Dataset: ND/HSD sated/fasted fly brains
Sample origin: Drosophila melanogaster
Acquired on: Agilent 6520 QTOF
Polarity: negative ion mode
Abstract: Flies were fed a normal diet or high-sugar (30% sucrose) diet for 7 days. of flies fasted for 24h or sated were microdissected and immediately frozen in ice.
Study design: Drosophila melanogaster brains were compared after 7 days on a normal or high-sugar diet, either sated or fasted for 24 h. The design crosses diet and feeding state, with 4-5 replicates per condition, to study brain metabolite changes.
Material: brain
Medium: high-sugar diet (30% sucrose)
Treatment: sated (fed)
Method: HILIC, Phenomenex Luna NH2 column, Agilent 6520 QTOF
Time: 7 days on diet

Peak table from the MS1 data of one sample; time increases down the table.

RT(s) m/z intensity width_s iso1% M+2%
1646 265.150 1.4e3 13 - -
1646 596.822 1.2e3 12 - -
1646 645.455 9.9e2 8 36 -
1646 276.882 7.3e2 23 - -
1647 288.910 2.6e3 186 17 -
1647 784.513 6.9e2 13 - -
1648 775.453 1.3e3 12 45 -
1648 931.410 1.1e3 11 83 -
1648 431.835 7.5e2 25 - -
1649 186.974 1.5e3 34 - -
1649 933.415 1.4e3 14 49 -
1649 673.481 1.2e3 10 - -
1649 829.430 1.0e3 11 - -
1649 637.787 8.4e2 37 - -
1649 478.838 7.7e2 58 - -
1649 225.512 7.6e2 26 - -
1650 855.449 1.5e3 11 50 -
1650 413.876 1.5e3 18 - -
1650 173.077 1.1e3 13 - -
1650 674.483 8.8e2 9 - -
1650 358.880 8.1e2 29 - -
1652 699.496 1.6e3 8 45 -
1652 214.014 8.4e2 10 - -
1652 633.260 6.8e2 10 - -
1653 475.301 1.5e3 10 - -
1654 631.253 1.4e3 8 35 -
1654 166.023 7.8e2 10 - -
1656 413.863 1.6e3 11 - -
1656 283.264 1.3e3 17 - -
1656 353.858 9.4e2 55 - -
1656 742.536 7.2e2 29 - -
1657 399.867 1.1e3 21 - -
1657 379.913 1.0e3 5 - -
1657 314.902 1.0e3 20 - -
1657 287.914 9.9e2 24 - -
1657 356.995 9.4e2 30 - -
1657 596.809 8.3e2 14 - -
1657 672.752 7.2e2 63 - -
1658 612.786 1.3e3 140 - -
1658 227.203 7.3e2 53 - -
1658 313.905 7.0e2 56 - -
1659 455.835 1.6e3 227 - -
1659 212.918 8.5e2 38 - -
1659 658.794 7.0e2 21 - -
1659 254.906 6.8e2 36 - -
1660 354.857 1.1e3 6 - -
1660 983.998 1.0e3 9 - -
1660 691.968 9.5e2 11 - -
1661 413.826 1.4e3 34 - -
1661 593.129 1.0e3 22 - -
1662 311.907 1.4e3 14 - -
1664 156.946 2.4e3 62 - -
1664 294.893 2.0e3 10 - -
1664 192.906 1.3e3 11 - -
1664 657.794 9.6e2 62 - -
1665 595.790 8.3e2 15 - -
1666 312.905 2.6e3 76 - -
1666 186.975 1.0e3 20 - -
1666 416.272 8.2e2 23 - -
1667 176.050 9.9e2 9 - -
1668 150.934 8.5e2 6 - -
1668 734.764 8.3e2 40 - -
1668 630.793 6.9e2 47 - -
1669 208.069 1.1e3 48 - -
1671 379.910 8.6e2 24 - -
1671 554.816 7.1e2 25 - -
1671 275.879 7.0e2 14 - -
1672 291.085 1.2e3 23 - -
1673 253.021 7.7e2 23 - -
1673 233.042 7.1e2 24 - -
1673 174.059 6.8e2 29 - -
1674 294.889 1.6e3 26 - -
1674 186.977 1.1e3 9 - -
1674 235.184 9.4e2 16 - -
1674 358.877 8.0e2 9 - -
1675 270.883 1.8e3 22 - -
1675 594.777 1.8e3 159 - -
1675 691.975 1.4e3 9 - -
1675 196.906 1.0e3 13 - -
1675 1030.011 7.5e2 51 - -
1675 1015.976 7.4e2 7 - -
1675 177.039 7.0e2 26 - -
1676 371.867 8.8e2 14 - -
1676 143.107 7.5e2 32 - -
1677 173.077 8.8e2 41 - -
1679 413.875 1.3e3 30 - -
1679 311.905 1.1e3 43 - -
1679 166.023 8.6e2 25 - -
1680 138.939 7.1e2 24 - -
1680 233.048 7.0e2 6 - -
1681 260.920 1.0e3 26 - -
1682 196.903 9.9e2 42 - -
1682 637.782 9.0e2 56 - -
1682 537.809 7.1e2 35 - -
1683 380.906 1.5e3 145 - -
1683 115.077 7.1e2 23 - -
1684 311.907 1.4e3 9 - -
1684 399.862 1.0e3 20 - -
1684 330.915 9.7e2 72 - -
1685 214.916 1.3e3 26 - -
1685 710.472 1.1e3 29 83 -
1685 285.099 8.8e2 41 - -
1685 314.900 8.3e2 11 - -
1685 655.794 7.7e2 26 - -
1685 371.869 7.0e2 59 - -
1686 723.480 1.6e3 64 72 -
1687 441.872 1.1e3 79 - -
1687 287.912 9.7e2 53 - -
1688 214.914 1.3e3 51 - -
1688 499.843 1.2e3 119 - -
1688 291.085 7.6e2 14 - -
1689 314.905 8.6e2 10 - -
1690 254.906 7.4e2 8 - -
1692 442.869 9.1e2 22 - -
1692 711.478 8.3e2 37 - -
1693 270.882 1.7e3 132 - -
1693 724.989 7.6e2 7 - -
1694 150.937 7.1e2 15 - -
1695 700.798 8.0e2 49 - -
1695 137.937 7.7e2 21 - -
1696 294.893 1.3e3 7 - -
1696 285.098 7.1e2 8 - -
1697 171.139 1.0e3 11 - -
1697 416.269 7.3e2 14 - -
1698 434.097 6.8e2 14 - -
1699 435.085 1.5e3 14 - -
1699 468.240 7.4e2 17 - -
1701 194.940 1.6e3 61 - -
1703 235.182 1.2e3 90 - -
1703 186.977 7.2e2 11 - -
1703 293.179 7.2e2 7 - -
1704 553.819 1.0e3 106 - -
1705 413.824 1.2e3 20 - -
1705 339.895 6.9e2 19 - -
1706 520.846 1.1e3 35 - -
1706 595.776 1.0e3 9 - -
1706 356.993 8.0e2 22 - -
1706 469.248 7.2e2 23 - -
1706 516.801 6.8e2 13 - -
1707 596.816 9.9e2 14 - -
1710 212.917 6.9e2 13 - -
1711 257.925 1.5e3 175 - -
1711 208.069 1.2e3 53 - -
1711 186.974 1.1e3 8 - -
1711 285.100 8.7e2 16 - -
1712 291.087 8.9e2 37 - -
1713 710.478 1.0e3 12 - -
1714 554.816 7.9e2 32 - -
1714 356.993 7.5e2 15 - -
1715 710.969 6.8e2 6 - -
1716 413.877 1.0e3 6 - -
1716 260.919 9.8e2 55 - -
1719 196.906 8.1e2 28 - -
1720 259.920 1.1e3 18 - -
1722 710.469 7.4e2 8 - -
1723 294.892 1.2e3 13 - -
1723 501.839 9.4e2 88 - -
1723 655.797 7.0e2 24 - -
1723 983.999 6.9e2 32 - -
1724 293.176 7.8e2 27 - -
1725 253.021 8.3e2 53 - -
1725 313.906 7.8e2 16 - -
1725 379.911 7.0e2 44 - -
1726 1030.014 8.8e2 43 - -
1727 339.895 7.0e2 21 - -
1728 596.812 9.0e2 11 - -
1728 285.097 8.7e2 9 - -
1729 192.904 1.2e3 37 - -
1729 294.888 1.2e3 10 - -
1731 311.905 1.1e3 33 - -
1731 372.866 6.9e2 120 - -
1732 285.100 1.1e3 24 - -
1733 657.789 8.0e2 36 - -
1733 595.799 7.2e2 16 - -
1734 214.914 1.3e3 28 - -
1734 193.055 7.9e2 8 - -
1736 399.864 9.9e2 61 - -
1736 212.916 9.0e2 11 - -
1736 516.800 7.1e2 19 - -
1738 294.892 1.4e3 15 - -
1740 520.848 1.0e3 11 41 -
1741 258.037 1.0e3 20 - -
1741 997.014 9.7e2 61 - -
1741 723.485 9.6e2 17 - -
1742 413.824 1.2e3 9 - -
1744 356.996 9.4e2 32 - -
1744 442.868 8.1e2 15 - -
1745 171.138 1.2e3 60 - -
1745 682.788 8.8e2 18 54 -
1748 312.906 2.2e3 115 - -
1749 285.048 1.1e3 139 - -
1749 311.904 9.3e2 11 - -
1750 194.941 1.2e3 21 - -
1750 285.098 1.1e3 13 - -
1750 283.265 1.0e3 101 - -
1750 364.890 9.4e2 108 - -
1753 192.905 1.1e3 6 - -
1753 710.974 8.5e2 62 - -
1753 150.936 7.9e2 24 - -
1753 176.930 7.1e2 15 - -
1754 287.913 1.0e3 35 - -
1754 115.077 9.8e2 44 - -
1754 657.794 7.9e2 57 - -
1757 596.819 8.7e2 9 - -
1757 253.019 8.7e2 22 - -
1757 724.483 8.2e2 31 - -
1757 366.888 8.1e2 22 - -
1757 177.040 6.8e2 16 - -
1758 116.963 1.6e3 94 - -
1758 594.780 1.3e3 9 - -
1758 413.854 1.1e3 6 - -
1758 416.873 1.1e3 144 - -
1758 399.862 8.8e2 69 - -
1758 710.475 8.4e2 36 - -
1758 173.077 6.9e2 89 - -
1759 442.870 8.1e2 27 - -
1759 537.805 7.6e2 36 - -
1760 520.850 1.1e3 18 - -
1761 233.924 2.2e3 176 - -
1761 723.983 1.0e3 46 - -
1761 233.045 7.3e2 9 - -
1761 272.881 7.3e2 27 - -
1763 294.889 1.2e3 32 - -
1763 259.921 1.1e3 70 - -
1763 137.936 7.1e2 57 - -
1763 177.037 6.8e2 9 - -
1764 358.879 1.0e3 43 - -
1764 311.902 9.2e2 8 - -
1766 330.914 8.4e2 9 - -
1767 354.856 7.6e2 51 - -
1768 595.789 6.9e2 14 - -
1772 339.896 7.4e2 9 - -
1773 249.019 6.9e2 10 - -
1774 196.905 9.7e2 39 - -
1774 596.813 7.9e2 60 - -
1774 293.177 6.9e2 54 - -
1777 330.914 8.6e2 15 - -
1779 374.857 8.6e2 8 - -
1780 285.098 1.1e3 50 - -
1781 537.809 7.0e2 22 - -
1782 194.939 1.6e3 58 - -
1782 723.479 1.3e3 133 - -
1782 560.808 8.2e2 80 46 -
1782 478.836 7.7e2 13 - -
1783 120.039 8.1e2 13 - -
1784 233.044 7.3e2 9 - -
1785 192.903 1.3e3 78 - -
1785 477.836 1.2e3 6 - -
1785 520.843 8.7e2 11 - -
1785 233.047 7.8e2 11 - -
1785 254.904 7.1e2 6 - -
1786 165.018 1.4e3 5 - -
1787 983.995 8.2e2 67 - -
1787 260.918 7.2e2 7 - -
1788 435.084 1.5e3 16 34 -
1788 214.912 1.0e3 34 - -
1789 234.922 1.9e3 150 - -
1789 356.994 1.1e3 118 - -
1789 150.935 8.3e2 60 - -
1789 212.915 6.8e2 32 - -
1790 174.060 7.0e2 26 - -
1791 248.973 2.3e3 92 - -
1791 294.890 1.1e3 44 - -
1791 314.904 7.4e2 22 - -
1791 682.786 7.0e2 36 - -
1791 138.937 7.0e2 74 - -
1792 114.926 8.4e2 31 - -
1792 710.468 7.9e2 7 - -
1792 233.042 7.3e2 8 - -
1792 177.037 7.3e2 15 - -
1795 293.891 1.4e3 107 - -
1795 247.051 8.1e2 19 - -
1795 209.067 7.5e2 52 - -
1796 442.868 7.4e2 40 - -
1797 723.981 1.1e3 11 - -
1797 415.871 1.0e3 21 - -
1797 477.840 9.0e2 93 - -
1797 260.921 7.6e2 41 - -
1800 339.895 7.5e2 37 - -
1803 156.944 1.5e3 7 - -
1803 233.045 7.4e2 32 - -
1804 356.996 1.0e3 10 - -
1804 958.974 6.8e2 43 - -
1805 214.915 8.9e2 6 - -
1806 177.041 8.7e2 8 - -
1806 710.476 7.2e2 26 - -
1807 194.936 1.2e3 8 - -
1808 612.785 8.0e2 101 - -
1808 413.875 7.9e2 11 - -
1808 1034.990 7.2e2 75 - -
1810 312.904 1.4e3 8 - -
1812 983.994 1.1e3 54 - -
1813 138.941 7.3e2 7 - -
1814 455.835 9.9e2 64 - -
1815 710.468 8.3e2 14 - -
1815 314.902 7.1e2 26 - -
1816 287.908 7.6e2 14 - -
1816 254.905 7.3e2 24 - -
1817 294.888 9.8e2 24 - -
1818 379.907 7.3e2 14 - -
1822 441.872 7.4e2 47 - -
1823 415.875 1.2e3 54 - -
1823 577.818 1.1e3 73 - -
1823 1015.984 9.6e2 82 - -
1823 150.938 7.0e2 10 - -
1824 435.084 1.3e3 10 - -
1824 417.074 7.5e2 20 - -
1826 177.038 7.8e2 16 - -
1826 374.851 6.9e2 58 - -
1827 288.911 1.5e3 5 - -
1827 285.100 1.2e3 35 - -
1827 209.065 7.3e2 9 - -
1828 255.235 1.7e3 15 - -
1828 143.108 1.4e3 39 - -
1828 638.782 1.0e3 42 - -
1828 293.894 9.4e2 11 - -
1829 413.823 9.7e2 28 - -
1830 186.974 9.3e2 43 - -
1830 691.975 8.5e2 17 - -
1831 274.881 1.4e3 54 - -
1831 552.818 9.7e2 89 - -
1834 314.898 7.4e2 11 - -
1834 134.975 7.2e2 11 - -
1835 233.046 8.0e2 44 - -
1836 380.904 1.0e3 49 - -
1837 294.891 8.7e2 22 - -
1839 259.921 9.3e2 67 - -
1840 285.048 9.3e2 22 - -
1840 724.483 6.8e2 83 - -
1841 520.848 9.8e2 77 - -
1842 177.042 8.3e2 10 - -
1842 364.889 7.9e2 12 - -
1843 500.841 1.5e3 42 - -
1844 194.938 1.5e3 122 - -
1844 285.097 1.4e3 11 - -
1844 439.872 8.1e2 8 - -
1844 594.780 7.3e2 9 - -
1844 374.858 7.2e2 13 - -
1845 192.901 1.1e3 7 - -
1845 533.813 1.1e3 80 - -
1845 430.834 1.0e3 49 - -
1845 691.969 8.7e2 15 - -
1846 311.907 8.1e2 68 - -
1847 330.916 7.7e2 17 - -
1847 710.474 7.7e2 84 - -
1848 260.919 7.0e2 26 - -
1851 656.791 9.4e2 67 - -
1852 330.915 6.9e2 13 - -
1854 1030.014 7.6e2 37 - -
1858 710.974 6.8e2 23 77 -
1859 150.937 1.0e3 25 - -
1859 294.890 1.0e3 29 - -
1859 214.912 1.0e3 69 - -
1859 177.040 8.3e2 24 - -
1859 314.900 6.9e2 22 - -
1860 247.045 7.6e2 9 - -
1860 354.855 7.1e2 68 - -
1861 257.925 1.2e3 58 - -
1861 723.981 9.7e2 102 - -
1861 186.972 9.1e2 31 - -
1861 1034.994 7.1e2 32 - -
1862 249.021 8.9e2 9 - -
1863 285.102 1.2e3 15 - -
1863 364.890 7.3e2 10 - -
1864 253.020 9.7e2 88 - -
1864 293.887 9.5e2 9 - -
1864 152.933 8.5e2 18 - -
1865 235.183 7.9e2 8 - -
1865 196.906 7.0e2 5 - -
1866 137.937 8.5e2 18 - -
1867 293.891 9.2e2 39 - -
1868 318.888 1.1e3 62 - -
1868 177.042 8.6e2 12 - -
1868 235.179 8.0e2 9 - -
1868 441.876 7.1e2 4 - -
1869 288.909 1.9e3 70 - -
1870 171.139 1.0e3 129 - -
1871 594.775 9.3e2 53 - -
1871 413.824 6.9e2 7 - -
1872 312.906 1.5e3 72 - -
1874 370.867 1.5e3 108 - -
1874 247.051 7.5e2 12 - -
1876 430.834 8.0e2 29 - -
1881 358.882 9.5e2 12 - -
1882 270.880 1.4e3 36 - -
1882 285.046 1.3e3 68 - -
1882 455.832 8.4e2 9 - -
1882 314.899 7.5e2 10 - -
1883 984.000 1.1e3 35 - -
1885 233.044 8.2e2 45 - -
1885 121.032 7.1e2 6 - -
1886 177.041 7.9e2 17 - -
1887 1030.005 8.1e2 11 - -
1887 214.911 7.8e2 6 - -
1888 235.181 7.4e2 37 - -
1889 247.052 8.3e2 9 - -
1890 356.997 9.1e2 29 - -
1891 199.169 7.7e2 20 - -
1892 156.949 1.3e3 8 - -
1893 380.905 1.3e3 39 - -
